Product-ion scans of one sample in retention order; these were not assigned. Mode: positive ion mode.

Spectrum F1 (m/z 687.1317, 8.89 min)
peak	mz	int
1	89.0631	28
2	115.0787	27
3	117.0941	100
4	133.0883	43
5	166.0940	23
6	175.1353	55
7	177.1144	32
8	233.1779	50
9	389.2474	43
10	447.2930	46
11	505.3329	32
12	563.3709	29
13	569.3162	23
14	621.4199	27
15	629.7526	24
16	679.4591	25
17	684.9576	25
18	685.2054	24

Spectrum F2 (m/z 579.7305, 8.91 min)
peak	mz	int
1	115.0792	30
2	117.0942	100
3	133.0889	45
4	175.1361	49
5	299.1395	31
6	305.1544	36
7	313.1994	43
8	331.2097	41
9	363.2019	31
10	389.2489	84
11	421.2421	48
12	425.2632	44
13	447.2936	85
14	479.2849	37
15	505.3320	77
16	512.3247	30
17	537.3215	41
18	563.3746	59

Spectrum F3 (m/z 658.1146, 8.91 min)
peak	mz	int
1	89.0642	38
2	99.0855	29
3	115.0787	32
4	117.0949	73
5	133.0897	100
6	175.1350	68
7	177.1151	62
8	233.1771	28
9	377.2140	32
10	389.2513	47
11	433.2721	29
12	447.2906	32
13	493.2960	27
14	505.3319	37
15	535.3420	26
16	563.3724	31
17	654.7615	26
18	655.4288	27

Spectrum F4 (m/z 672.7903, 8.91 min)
peak	mz	int
1	89.0631	8
2	99.0835	5
3	117.0946	18
4	133.0894	11
5	175.1369	10
6	177.1142	9
7	233.1745	6
8	313.1981	4
9	389.2516	6
10	447.2920	10
11	505.3305	5
12	563.3729	5
13	583.3275	4
14	641.3820	4
15	669.4507	14
16	669.9523	14
17	670.4561	100
18	670.9573	75

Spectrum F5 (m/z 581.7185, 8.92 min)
peak	mz	int
1	99.0844	5
2	117.0944	13
3	133.0895	5
4	175.1357	7
5	299.1391	23
6	305.1608	4
7	313.1977	5
8	331.2142	8
9	363.2014	5
10	389.2514	14
11	447.2935	16
12	454.2806	4
13	479.2878	5
14	483.3063	5
15	505.3346	8
16	541.3451	4
17	563.3727	7
18	581.7162	100

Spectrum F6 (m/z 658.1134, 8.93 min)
peak	mz	int
1	87.0490	40
2	89.0648	62
3	99.0838	45
4	115.0788	71
5	117.0944	98
6	133.0895	100
7	144.0800	33
8	175.1361	90
9	177.1132	60
10	389.2515	52
11	393.2089	32
12	447.2921	57
13	505.3313	52
14	563.3732	43
15	621.4163	31
16	639.3896	30
17	655.4189	39
18	655.9368	32

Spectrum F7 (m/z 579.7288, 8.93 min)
peak	mz	int
1	99.0846	37
2	117.0949	75
3	175.1357	60
4	299.1381	35
5	305.1615	35
6	331.2120	39
7	363.1981	30
8	371.2406	32
9	389.2529	88
10	390.2556	45
11	396.2418	34
12	447.2953	100
13	479.2798	37
14	505.3357	62
15	506.3392	33
16	537.3206	37
17	563.3809	39
18	576.7072	46

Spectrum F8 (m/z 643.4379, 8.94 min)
peak	mz	int
1	89.0640	59
2	115.0789	39
3	117.0942	100
4	133.0891	58
5	157.1266	39
6	175.1353	67
7	177.1144	45
8	349.1845	33
9	363.1997	36
10	389.2417	36
11	391.2308	30
12	405.2483	35
13	447.2896	34
14	465.2627	35
15	505.3348	30
16	563.3757	31
17	640.0839	32
18	640.4118	51

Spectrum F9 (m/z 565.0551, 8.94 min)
peak	mz	int
1	99.0843	20
2	117.0937	52
3	133.0915	34
4	175.1331	46
5	313.2020	38
6	331.2096	44
7	371.2397	32
8	389.2516	100
9	403.2522	23
10	432.2721	24
11	447.2950	81
12	448.2951	37
13	461.2883	20
14	490.3189	22
15	493.2983	31
16	505.3334	46
17	551.3411	39
18	563.3740	48

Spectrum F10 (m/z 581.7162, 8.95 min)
peak	mz	int
1	117.0947	12
2	299.1395	62
3	300.1454	5
4	305.1567	8
5	313.2007	8
6	331.2095	8
7	363.1959	7
8	371.2446	5
9	389.2496	14
10	390.2580	8
11	396.2434	6
12	447.2925	18
13	448.2957	7
14	479.2834	6
15	505.3347	9
16	537.3239	7
17	563.3745	7
18	581.7188	100

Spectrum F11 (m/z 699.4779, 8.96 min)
peak	mz	int
1	117.0947	8
2	157.1065	2
3	175.1358	4
4	186.1271	2
5	233.1768	2
6	313.2008	3
7	331.2085	3
8	371.2432	2
9	389.2515	8
10	447.2934	9
11	448.2960	2
12	505.3338	7
13	506.3371	2
14	563.3751	6
15	621.4174	5
16	622.4202	2
17	679.4579	3
18	699.4777	100

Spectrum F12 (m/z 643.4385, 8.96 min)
peak	mz	int
1	89.0627	32
2	115.0780	32
3	117.0949	100
4	133.0907	49
5	157.1249	35
6	175.1354	64
7	177.1142	38
8	233.1756	36
9	331.2090	34
10	389.2487	58
11	437.2385	42
12	447.2953	55
13	505.3331	44
14	549.3514	36
15	553.3135	30
16	563.3766	40
17	611.3598	28
18	640.4103	30

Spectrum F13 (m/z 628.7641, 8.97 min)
peak	mz	int
1	89.0640	55
2	99.0852	44
3	115.0788	53
4	117.0943	100
5	133.0895	51
6	157.1253	50
7	175.1357	63
8	177.1157	35
9	389.2520	46
10	407.1878	28
11	435.2615	27
12	447.2930	47
13	449.2756	26
14	463.2872	27
15	505.3392	31
16	535.3453	30
17	625.3921	60
18	625.7398	48

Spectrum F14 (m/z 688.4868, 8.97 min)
peak	mz	int
1	99.0843	23
2	108.0902	29
3	115.0790	33
4	117.0945	100
5	157.1252	46
6	175.1362	89
7	186.1258	23
8	233.1766	41
9	313.1992	31
10	331.2081	31
11	371.2419	22
12	389.2504	78
13	447.2915	96
14	448.2961	29
15	505.3366	76
16	563.3765	69
17	621.4172	60
18	679.4589	45

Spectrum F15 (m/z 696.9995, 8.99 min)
peak	mz	int
1	115.0790	28
2	117.0944	97
3	157.1075	26
4	157.1238	27
5	175.1360	84
6	186.1261	42
7	233.1763	44
8	313.1989	26
9	331.2104	29
10	389.2517	91
11	447.2931	100
12	448.2975	28
13	505.3331	81
14	563.3753	71
15	621.4168	69
16	679.4563	45
17	693.7894	34
18	694.1225	26

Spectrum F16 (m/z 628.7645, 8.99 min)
peak	mz	int
1	87.0492	30
2	89.0648	37
3	99.0840	33
4	115.0793	40
5	117.0944	100
6	133.0901	48
7	157.1273	31
8	166.0927	25
9	175.1354	60
10	177.1137	39
11	233.1762	30
12	313.1982	32
13	389.2510	57
14	393.2103	42
15	447.2912	72
16	505.3326	48
17	563.3711	41
18	625.3734	37

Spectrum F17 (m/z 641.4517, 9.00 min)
peak	mz	int
1	99.0840	31
2	117.0952	82
3	133.0893	42
4	157.1256	34
5	175.1362	76
6	177.1155	33
7	233.1778	33
8	371.2412	32
9	389.2502	74
10	433.2677	29
11	437.2364	45
12	447.2928	100
13	505.3340	74
14	563.3744	57
15	611.3632	46
16	621.4191	55
17	639.4121	59
18	639.7485	34

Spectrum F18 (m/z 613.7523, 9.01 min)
peak	mz	int
1	89.0646	27
2	99.0849	28
3	117.0939	100
4	133.0890	40
5	157.1263	30
6	175.1363	60
7	177.1147	47
8	233.1772	28
9	331.2066	24
10	349.1850	34
11	389.2502	52
12	447.2906	56
13	505.3328	39
14	563.3732	38
15	581.3572	23
16	610.7343	26
17	611.3937	76
18	611.8923	56

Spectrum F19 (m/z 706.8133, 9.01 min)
peak	mz	int
1	87.0485	45
2	89.0628	31
3	99.0843	42
4	115.0790	42
5	117.0951	100
6	133.0898	69
7	144.0815	36
8	157.1255	59
9	166.0927	34
10	175.1364	62
11	177.1159	37
12	233.1778	43
13	393.2121	26
14	405.2475	27
15	447.2854	26
16	653.4111	28
17	667.4275	28
18	670.4576	41

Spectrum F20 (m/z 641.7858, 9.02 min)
peak	mz	int
1	117.0950	39
2	133.0892	23
3	175.1356	21
4	331.2123	17
5	389.2511	40
6	433.2635	17
7	437.2368	24
8	447.2946	31
9	462.2853	19
10	505.3350	46
11	549.3416	16
12	553.3198	20
13	563.3754	37
14	611.3608	20
15	621.4177	18
16	639.4116	87
17	639.7479	100
18	640.0842	56

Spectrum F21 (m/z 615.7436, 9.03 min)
peak	mz	int
1	99.0842	4
2	115.0802	5
3	117.0951	15
4	133.0894	7
5	175.1358	9
6	177.1161	4
7	233.1788	4
8	313.2010	5
9	349.1841	6
10	389.2499	9
11	407.2252	5
12	447.2895	14
13	476.2988	6
14	505.3305	11
15	523.3093	5
16	563.3721	7
17	581.3488	5
18	615.7403	100

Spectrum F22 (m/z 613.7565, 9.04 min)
peak	mz	int
1	87.0490	38
2	89.0638	33
3	115.0788	34
4	117.0953	89
5	133.0904	42
6	157.1251	34
7	175.1363	67
8	233.1784	48
9	313.2005	37
10	349.1870	41
11	389.2509	96
12	407.2271	41
13	418.2556	33
14	447.2899	100
15	505.3315	74
16	563.3749	63
17	581.3514	36
18	611.3939	56

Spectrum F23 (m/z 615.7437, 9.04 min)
peak	mz	int
1	99.0848	4
2	117.0955	11
3	133.0902	6
4	157.1255	5
5	175.1351	10
6	233.1777	5
7	331.2070	5
8	349.1851	7
9	371.2413	4
10	389.2504	14
11	407.2281	5
12	447.2913	15
13	448.3007	4
14	505.3315	12
15	523.3121	5
16	563.3740	9
17	581.3563	6
18	615.7416	100

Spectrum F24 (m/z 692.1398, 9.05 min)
peak	mz	int
1	87.0481	25
2	99.0845	31
3	115.0796	35
4	117.0947	100
5	133.0897	41
6	157.1267	22
7	175.1360	72
8	177.1159	41
9	233.1768	29
10	363.2007	18
11	389.2485	27
12	447.2916	40
13	505.3334	31
14	563.3750	32
15	565.3560	19
16	621.4156	19
17	683.4185	21
18	689.1130	18

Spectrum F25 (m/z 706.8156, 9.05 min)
peak	mz	int
1	87.0478	37
2	89.0638	50
3	99.0851	37
4	115.0793	38
5	117.0949	100
6	133.0890	92
7	144.0802	50
8	157.1252	47
9	166.0941	30
10	175.1355	68
11	177.1154	45
12	233.1784	41
13	389.2478	36
14	419.2630	27
15	447.2904	31
16	477.3036	36
17	505.3310	27
18	670.4623	32

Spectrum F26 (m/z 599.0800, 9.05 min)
peak	mz	int
1	89.0649	34
2	99.0849	26
3	117.0950	83
4	133.0897	57
5	157.1280	33
6	175.1362	50
7	233.1777	40
8	313.2017	32
9	331.2109	32
10	363.2005	39
11	389.2504	90
12	447.2945	100
13	454.2884	27
14	505.3352	50
15	537.3307	29
16	563.3757	56
17	595.3687	36
18	596.0634	34

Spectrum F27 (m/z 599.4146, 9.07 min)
peak	mz	int
1	89.0640	39
2	99.0846	36
3	117.0951	76
4	157.1262	28
5	175.1364	52
6	233.1768	31
7	313.2010	28
8	331.2075	33
9	363.1988	37
10	389.2520	53
11	421.2433	35
12	447.2943	100
13	479.2839	26
14	505.3377	63
15	512.3265	30
16	537.3259	32
17	563.3757	36
18	595.3659	39

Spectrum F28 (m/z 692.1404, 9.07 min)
peak	mz	int
1	87.0489	26
2	89.0647	33
3	99.0854	43
4	115.0793	29
5	117.0949	100
6	133.0895	70
7	144.0791	24
8	157.1260	42
9	175.1358	67
10	177.1155	35
11	233.1815	36
12	389.2502	53
13	393.2122	24
14	447.2922	45
15	505.3289	30
16	563.3776	30
17	679.4622	27
18	689.1160	30

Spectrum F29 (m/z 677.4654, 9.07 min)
peak	mz	int
1	87.0479	29
2	89.0641	48
3	99.0846	34
4	115.0792	53
5	117.0954	100
6	133.0898	76
7	157.1263	57
8	175.1368	79
9	177.1151	49
10	233.1780	35
11	393.2125	33
12	447.2912	31
13	593.3885	29
14	609.3806	28
15	637.4098	35
16	639.3970	30
17	653.4073	30
18	674.4523	51

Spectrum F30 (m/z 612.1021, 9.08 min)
peak	mz	int
1	115.0799	26
2	117.0953	69
3	133.0903	28
4	175.1357	57
5	233.1769	35
6	313.2032	34
7	331.2103	31
8	349.1842	44
9	371.2403	26
10	389.2507	79
11	447.2906	92
12	465.2661	29
13	505.3334	62
14	523.3097	32
15	563.3746	69
16	581.3515	37
17	610.0613	100
18	610.3975	83

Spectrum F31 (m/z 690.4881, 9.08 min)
peak	mz	int
1	89.0644	24
2	99.0846	40
3	115.0786	33
4	117.0947	100
5	133.0893	66
6	157.1252	50
7	175.1373	58
8	177.1152	32
9	233.1763	45
10	389.2510	46
11	393.2134	21
12	447.2933	61
13	505.3329	43
14	563.3764	30
15	664.4408	22
16	688.1131	35
17	688.4517	44
18	688.7792	42

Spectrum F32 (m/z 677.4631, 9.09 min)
peak	mz	int
1	87.0487	27
2	89.0643	47
3	99.0839	42
4	115.0788	39
5	117.0948	100
6	133.0895	80
7	157.1257	29
8	175.1364	57
9	177.1168	47
10	233.1773	27
11	393.2128	26
12	419.2593	30
13	449.2771	29
14	477.2993	27
15	563.3700	22
16	593.3854	25
17	667.4256	22
18	674.4436	24

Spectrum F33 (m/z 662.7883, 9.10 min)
peak	mz	int
1	87.0490	39
2	89.0643	47
3	99.0859	42
4	117.0946	100
5	133.0895	74
6	157.1236	35
7	175.1360	70
8	177.1159	39
9	347.2059	33
10	405.2490	32
11	419.2697	35
12	447.2851	34
13	449.2708	39
14	477.3045	45
15	637.4142	32
16	653.4126	37
17	659.4316	48
18	659.7714	54

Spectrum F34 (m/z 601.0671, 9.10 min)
peak	mz	int
1	89.0630	5
2	117.0946	13
3	133.0894	7
4	175.1358	8
5	233.1763	5
6	305.1558	5
7	313.2013	6
8	363.2010	8
9	371.2444	6
10	389.2521	16
11	425.2599	7
12	447.2927	16
13	483.3039	5
14	505.3341	11
15	537.3264	5
16	563.3764	10
17	595.3679	8
18	601.0652	100

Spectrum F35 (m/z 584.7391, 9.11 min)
peak	mz	int
1	99.0847	28
2	117.0950	81
3	133.0900	42
4	175.1364	52
5	299.1403	26
6	301.1581	63
7	313.1994	39
8	319.1755	34
9	331.2104	36
10	371.2458	25
11	377.2144	37
12	389.2526	85
13	435.2548	26
14	447.2938	100
15	493.2997	31
16	505.3335	54
17	551.3432	44
18	563.3785	46

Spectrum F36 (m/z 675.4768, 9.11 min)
peak	mz	int
1	89.0644	47
2	99.0846	45
3	115.0783	41
4	117.0947	100
5	133.0900	89
6	157.1260	54
7	166.0933	41
8	175.1350	95
9	177.1168	66
10	233.1768	73
11	389.2495	47
12	447.2927	61
13	491.3163	34
14	505.3342	49
15	563.3765	43
16	649.7615	39
17	655.3929	35
18	673.4381	49

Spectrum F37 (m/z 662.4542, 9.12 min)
peak	mz	int
1	87.0485	46
2	89.0644	62
3	99.0855	55
4	115.0793	57
5	117.0953	100
6	133.0895	81
7	157.1261	51
8	175.1360	74
9	177.1145	44
10	233.1780	34
11	389.2500	44
12	405.2454	38
13	447.2920	66
14	463.2892	44
15	477.3062	38
16	623.4011	37
17	637.4153	36
18	659.4346	36

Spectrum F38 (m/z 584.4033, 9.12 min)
peak	mz	int
1	99.0846	22
2	117.0947	87
3	133.0885	28
4	175.1357	45
5	233.1790	22
6	301.1570	29
7	313.2008	43
8	319.1744	38
9	331.2144	40
10	377.2154	32
11	389.2527	86
12	435.2598	32
13	447.2961	100
14	461.2926	37
15	493.3017	26
16	505.3364	58
17	551.3352	24
18	563.3784	41

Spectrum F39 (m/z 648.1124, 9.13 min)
peak	mz	int
1	89.0642	44
2	99.0848	36
3	115.0791	42
4	117.0946	61
5	133.0899	100
6	157.1250	36
7	175.1350	83
8	177.1147	54
9	233.1782	38
10	389.2498	45
11	405.2472	40
12	477.3064	37
13	493.2961	37
14	563.3728	38
15	565.3556	43
16	644.7570	55
17	645.0895	68
18	645.4279	44

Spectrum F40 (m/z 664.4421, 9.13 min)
peak	mz	int
1	87.0496	3
2	89.0640	4
3	99.0853	5
4	115.0796	4
5	117.0954	9
6	133.0898	10
7	144.0810	3
8	157.1246	4
9	175.1356	6
10	177.1162	4
11	233.1765	4
12	313.2019	4
13	389.2507	5
14	447.2928	7
15	463.2898	3
16	491.3181	4
17	505.3323	6
18	664.4409	100

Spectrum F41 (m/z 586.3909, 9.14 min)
peak	mz	int
1	117.0950	11
2	133.0901	5
3	175.1369	6
4	233.1767	4
5	301.1581	12
6	313.2008	5
7	374.2305	4
8	389.2520	12
9	390.2555	5
10	435.2553	6
11	447.2956	18
12	448.2953	5
13	461.2914	6
14	493.3028	5
15	505.3381	10
16	551.3427	6
17	584.6362	5
18	586.3900	100

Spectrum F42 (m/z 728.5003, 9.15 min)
peak	mz	int
1	99.0856	2
2	117.0948	7
3	157.1072	3
4	157.1245	3
5	175.1362	5
6	186.1274	3
7	233.1781	3
8	313.2003	3
9	331.2123	3
10	389.2521	8
11	447.2930	9
12	505.3357	7
13	506.3403	2
14	563.3769	7
15	564.3818	2
16	621.4188	6
17	679.4604	4
18	728.5011	100

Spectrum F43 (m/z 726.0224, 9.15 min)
peak	mz	int
1	99.0843	19
2	115.0795	27
3	117.0951	100
4	157.1080	30
5	157.1247	47
6	175.1362	81
7	186.1277	36
8	233.1779	47
9	313.1994	21
10	331.2123	29
11	389.2536	67
12	447.2941	92
13	505.3362	69
14	563.3792	62
15	621.4196	56
16	622.4237	20
17	679.4602	42
18	680.4671	19

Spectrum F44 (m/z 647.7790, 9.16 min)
peak	mz	int
1	89.0648	34
2	99.0835	22
3	115.0789	36
4	117.0948	100
5	133.0895	54
6	157.1267	32
7	175.1363	66
8	177.1156	47
9	233.1764	31
10	389.2544	38
11	391.2332	24
12	393.2112	26
13	447.2951	33
14	463.2891	24
15	505.3378	26
16	563.3752	29
17	644.7546	27
18	645.0911	33

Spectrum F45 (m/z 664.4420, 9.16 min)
peak	mz	int
1	117.0953	12
2	133.0892	6
3	144.0808	5
4	157.1264	4
5	175.1361	10
6	177.1165	4
7	389.2537	11
8	433.2647	5
9	447.2954	14
10	491.3084	7
11	505.3355	9
12	520.3267	5
13	549.3481	5
14	563.3777	8
15	607.3936	5
16	611.3623	7
17	621.4184	7
18	664.4400	100

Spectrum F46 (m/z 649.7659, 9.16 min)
peak	mz	int
1	99.0850	4
2	115.0794	4
3	117.0953	9
4	133.0893	8
5	157.1263	5
6	175.1369	8
7	177.1161	4
8	313.2001	4
9	331.2119	4
10	389.2539	6
11	393.2124	4
12	447.2959	8
13	505.3336	8
14	563.3754	6
15	564.3779	4
16	621.4206	6
17	625.3792	4
18	649.7638	100

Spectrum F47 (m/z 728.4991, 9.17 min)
peak	mz	int
1	99.0850	2
2	117.0947	6
3	157.1074	3
4	157.1243	2
5	175.1356	4
6	186.1268	3
7	233.1770	3
8	313.2000	2
9	331.2105	3
10	389.2529	6
11	447.2935	9
12	505.3355	8
13	506.3395	2
14	563.3770	6
15	621.4193	5
16	622.4240	2
17	679.4601	4
18	728.4996	100

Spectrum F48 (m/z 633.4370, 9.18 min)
peak	mz	int
1	87.0485	36
2	89.0645	40
3	99.0851	47
4	115.0793	48
5	117.0951	100
6	133.0896	58
7	157.1255	44
8	175.1363	65
9	233.1802	35
10	349.1850	33
11	389.2517	54
12	405.2488	37
13	433.2762	37
14	447.2900	62
15	505.3381	52
16	563.3746	46
17	621.4185	46
18	630.4143	66

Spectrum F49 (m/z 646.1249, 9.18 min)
peak	mz	int
1	115.0789	35
2	117.0947	77
3	133.0898	54
4	157.1248	32
5	175.1352	78
6	233.1786	43
7	371.2437	43
8	389.2527	74
9	393.2102	37
10	447.2937	100
11	505.3345	63
12	563.3784	59
13	567.3354	32
14	621.4188	57
15	625.3796	41
16	643.4085	34
17	644.0809	44
18	644.4189	45

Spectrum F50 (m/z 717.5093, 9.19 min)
peak	mz	int
1	87.0485	20
2	99.0851	23
3	115.0787	47
4	117.0948	100
5	133.0890	22
6	157.1249	40
7	175.1357	83
8	233.1788	39
9	313.1995	23
10	331.2138	28
11	389.2515	58
12	447.2947	75
13	505.3348	46
14	563.3761	42
15	621.4191	33
16	679.4589	36
17	713.8078	45
18	714.1392	40

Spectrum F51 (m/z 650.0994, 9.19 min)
peak	mz	int
1	117.0948	18
2	133.0894	12
3	175.1365	12
4	233.1767	6
5	331.2126	8
6	389.2523	17
7	393.2109	11
8	411.2496	7
9	440.2690	8
10	447.2939	18
11	469.2897	7
12	498.3094	7
13	505.3361	16
14	527.3324	8
15	563.3750	14
16	621.4160	9
17	625.3814	8
18	650.0988	100

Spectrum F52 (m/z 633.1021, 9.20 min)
peak	mz	int
1	87.0490	35
2	89.0636	35
3	99.0854	29
4	117.0952	98
5	133.0892	45
6	157.1263	30
7	175.1358	53
8	177.1159	31
9	233.1782	31
10	331.2109	28
11	349.1841	26
12	389.2494	57
13	418.2550	26
14	447.2923	100
15	505.3298	61
16	563.3766	55
17	621.4172	49
18	630.0764	26

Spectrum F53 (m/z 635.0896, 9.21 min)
peak	mz	int
1	117.0950	11
2	133.0890	6
3	175.1362	7
4	177.1148	4
5	233.1773	4
6	313.2006	4
7	331.2079	4
8	349.1848	4
9	389.2540	11
10	447.2929	13
11	505.3308	11
12	563.3721	9
13	581.3517	4
14	621.4162	7
15	631.9050	4
16	632.1552	5
17	632.4088	5
18	635.0881	100

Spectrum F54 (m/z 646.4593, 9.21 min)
peak	mz	int
1	117.0950	73
2	133.0898	43
3	175.1358	50
4	233.1788	31
5	313.1996	39
6	389.2510	65
7	393.2114	50
8	440.2723	31
9	447.2948	74
10	498.3105	34
11	505.3370	73
12	563.3775	53
13	567.3361	31
14	621.4180	43
15	625.3755	40
16	644.0872	100
17	644.4186	98
18	644.7544	55

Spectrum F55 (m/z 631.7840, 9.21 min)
peak	mz	int
1	115.0792	26
2	117.0954	72
3	133.0891	46
4	157.1252	34
5	175.1359	62
6	177.1150	33
7	233.1765	26
8	349.1867	34
9	389.2502	78
10	407.2276	28
11	447.2898	100
12	505.3333	78
13	563.3743	77
14	581.3489	27
15	621.4154	52
16	629.4061	46
17	629.7435	34
18	630.0775	34

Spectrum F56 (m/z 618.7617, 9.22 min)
peak	mz	int
1	87.0487	31
2	89.0645	29
3	99.0841	30
4	115.0795	45
5	117.0954	100
6	133.0892	64
7	157.1257	35
8	175.1356	78
9	177.1165	31
10	233.1781	34
11	389.2536	74
12	447.2945	77
13	505.3330	61
14	563.3773	55
15	565.3547	31
16	595.3666	31
17	615.4074	32
18	615.7417	38

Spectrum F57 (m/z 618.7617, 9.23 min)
peak	mz	int
1	87.0482	44
2	89.0642	39
3	99.0853	36
4	117.0950	93
5	133.0887	55
6	175.1368	83
7	177.1161	42
8	233.1774	38
9	313.2003	47
10	363.2006	37
11	389.2525	76
12	421.2419	48
13	447.2928	100
14	505.3352	91
15	537.3244	36
16	563.3766	71
17	595.3655	49
18	615.4091	36

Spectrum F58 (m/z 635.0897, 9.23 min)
peak	mz	int
1	117.0950	7
2	133.0902	4
3	157.1074	4
4	175.1365	7
5	313.1988	5
6	331.2060	5
7	349.1862	6
8	371.2423	4
9	389.2496	15
10	407.2269	4
11	418.2586	5
12	447.2919	15
13	476.2987	4
14	505.3345	11
15	563.3787	10
16	581.3520	4
17	621.4181	8
18	635.0896	100

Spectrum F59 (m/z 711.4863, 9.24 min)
peak	mz	int
1	87.0494	30
2	89.0649	34
3	99.0844	50
4	115.0794	39
5	117.0946	100
6	133.0890	87
7	144.0797	30
8	157.1252	34
9	166.0937	23
10	175.1363	75
11	177.1157	47
12	233.1769	43
13	447.2900	23
14	477.3047	24
15	653.4145	21
16	681.4409	22
17	708.4658	35
18	709.4692	30

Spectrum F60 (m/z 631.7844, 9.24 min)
peak	mz	int
1	117.0949	45
2	133.0902	28
3	175.1357	42
4	313.2004	29
5	331.2109	27
6	349.1859	32
7	389.2520	53
8	407.2263	22
9	418.2571	23
10	447.2905	74
11	505.3341	62
12	523.3128	24
13	563.3741	41
14	581.3507	29
15	621.4171	39
16	629.4073	73
17	629.7451	100
18	630.0800	51

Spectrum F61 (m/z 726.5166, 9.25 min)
peak	mz	int
1	87.0489	25
2	99.0846	37
3	115.0793	30
4	117.0950	100
5	157.1261	37
6	175.1356	75
7	186.1279	35
8	233.1772	37
9	313.1992	24
10	331.2114	27
11	371.2421	21
12	389.2519	65
13	447.2925	78
14	505.3355	72
15	563.3781	59
16	621.4207	55
17	679.4629	44
18	723.4764	26

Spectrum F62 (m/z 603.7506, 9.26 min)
peak	mz	int
1	89.0644	37
2	99.0854	41
3	115.0791	35
4	117.0952	93
5	133.0898	37
6	157.1258	39
7	175.1364	80
8	233.1796	37
9	313.1989	36
10	389.2522	96
11	433.2766	33
12	435.2593	42
13	447.2929	100
14	493.2988	36
15	505.3369	87
16	551.3434	52
17	563.3747	60
18	600.7332	50

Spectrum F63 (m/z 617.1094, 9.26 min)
peak	mz	int
1	99.0855	23
2	117.0942	62
3	175.1358	54
4	305.1583	24
5	313.2011	26
6	331.2112	30
7	363.1991	29
8	371.2409	28
9	389.2545	63
10	447.2937	100
11	454.2827	27
12	505.3363	73
13	537.3257	26
14	563.3777	51
15	595.3743	28
16	614.7336	41
17	615.0661	40
18	615.4029	46

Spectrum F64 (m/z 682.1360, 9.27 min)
peak	mz	int
1	99.0848	39
2	115.0789	41
3	117.0942	82
4	133.0899	100
5	157.1258	56
6	175.1361	79
7	177.1164	49
8	233.1785	33
9	435.2539	28
10	447.2845	31
11	449.2730	28
12	593.3870	37
13	595.3702	31
14	623.4008	30
15	653.4082	31
16	678.7750	31
17	679.1156	87
18	679.4495	58

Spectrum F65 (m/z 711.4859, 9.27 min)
peak	mz	int
1	87.0499	40
2	99.0839	29
3	115.0794	31
4	117.0949	100
5	133.0894	59
6	144.0800	41
7	157.1259	29
8	175.1369	79
9	177.1141	36
10	233.1768	25
11	389.2494	34
12	447.2899	44
13	505.3381	39
14	563.3761	39
15	621.4156	34
16	679.4579	27
17	708.1260	38
18	708.4636	34

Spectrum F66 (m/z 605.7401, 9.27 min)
peak	mz	int
1	117.0948	9
2	133.0897	4
3	175.1354	7
4	233.1776	4
5	313.2011	4
6	319.1735	4
7	371.2432	4
8	377.2161	4
9	389.2497	9
10	403.2504	4
11	435.2556	4
12	447.2950	13
13	490.3119	4
14	505.3352	9
15	551.3416	4
16	563.3782	6
17	603.4062	4
18	605.7372	100

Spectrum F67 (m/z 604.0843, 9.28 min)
peak	mz	int
1	99.0839	28
2	117.0943	62
3	133.0892	42
4	175.1350	46
5	313.1999	37
6	319.1713	31
7	331.2096	33
8	377.2137	33
9	389.2509	75
10	432.2690	29
11	435.2557	29
12	447.2940	100
13	461.2908	33
14	505.3338	56
15	506.3399	28
16	519.3346	30
17	551.3404	36
18	563.3771	42

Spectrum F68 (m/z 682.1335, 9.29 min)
peak	mz	int
1	87.0484	31
2	89.0639	47
3	99.0845	36
4	115.0789	42
5	117.0950	100
6	133.0886	73
7	157.1242	33
8	175.1358	45
9	177.1149	34
10	233.1765	38
11	419.2607	30
12	447.2864	36
13	505.3304	28
14	535.3449	36
15	563.3751	28
16	678.7789	33
17	679.1143	33
18	679.4454	35

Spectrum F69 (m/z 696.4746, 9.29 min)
peak	mz	int
1	99.0846	43
2	117.0936	100
3	133.0890	70
4	144.0811	32
5	157.1257	51
6	175.1358	95
7	177.1155	38
8	233.1770	40
9	389.2512	40
10	447.2907	71
11	481.2627	39
12	505.3327	53
13	563.3737	51
14	621.4158	52
15	679.4587	38
16	693.1110	45
17	693.4536	61
18	693.7878	37

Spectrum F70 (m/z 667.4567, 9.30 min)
peak	mz	int
1	87.0482	38
2	89.0643	45
3	99.0844	41
4	115.0793	52
5	117.0942	100
6	133.0892	55
7	157.1252	39
8	175.1366	71
9	177.1147	52
10	233.1785	52
11	391.2306	35
12	419.2617	40
13	449.2729	33
14	609.3798	37
15	623.3975	33
16	664.1036	54
17	664.4376	83
18	664.7732	57

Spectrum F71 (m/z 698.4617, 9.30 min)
peak	mz	int
1	99.0844	5
2	115.0800	4
3	117.0946	9
4	133.0889	7
5	144.0796	5
6	157.1256	4
7	175.1347	7
8	233.1769	5
9	389.2488	8
10	433.2758	4
11	447.2925	8
12	505.3335	9
13	513.3159	4
14	563.3758	9
15	621.4189	7
16	655.3902	5
17	679.4603	6
18	698.4612	100

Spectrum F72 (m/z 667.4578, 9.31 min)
peak	mz	int
1	87.0486	43
2	89.0638	38
3	99.0845	34
4	115.0783	34
5	117.0946	100
6	133.0886	67
7	157.1252	33
8	175.1359	75
9	177.1149	37
10	233.1757	25
11	405.2450	28
12	419.2593	32
13	463.2850	27
14	535.3458	27
15	593.3818	26
16	664.1016	28
17	664.4403	62
18	664.7734	25

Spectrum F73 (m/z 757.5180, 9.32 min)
peak	mz	int
1	99.0846	3
2	117.0946	9
3	157.1070	4
4	157.1242	4
5	175.1352	8
6	186.1263	5
7	233.1764	4
8	313.2001	3
9	331.2108	3
10	389.2498	8
11	447.2915	11
12	505.3329	10
13	563.3749	8
14	621.4160	8
15	622.4194	3
16	679.4589	7
17	737.4995	5
18	757.5181	100

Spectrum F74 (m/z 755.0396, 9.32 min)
peak	mz	int
1	99.0851	26
2	115.0791	26
3	117.0942	100
4	157.1058	31
5	157.1252	34
6	175.1350	86
7	186.1262	35
8	233.1766	55
9	313.1980	23
10	331.2086	24
11	389.2507	70
12	447.2924	86
13	505.3320	74
14	506.3360	21
15	563.3754	64
16	621.4160	57
17	679.4592	51
18	737.5010	35

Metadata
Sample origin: Mus musculus
MS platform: impact
Time: day 28 post-infection
Health: Chagas disease (infected)
Material: feces
Extract: 50% methanol
Method: LC-MS C18 positive ESI, maXis Impact
Treatment: Trypanosoma cruzi infection (CL+Luc)
Latitude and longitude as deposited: 32.84 N, 117.26 W
Infection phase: post
Accession: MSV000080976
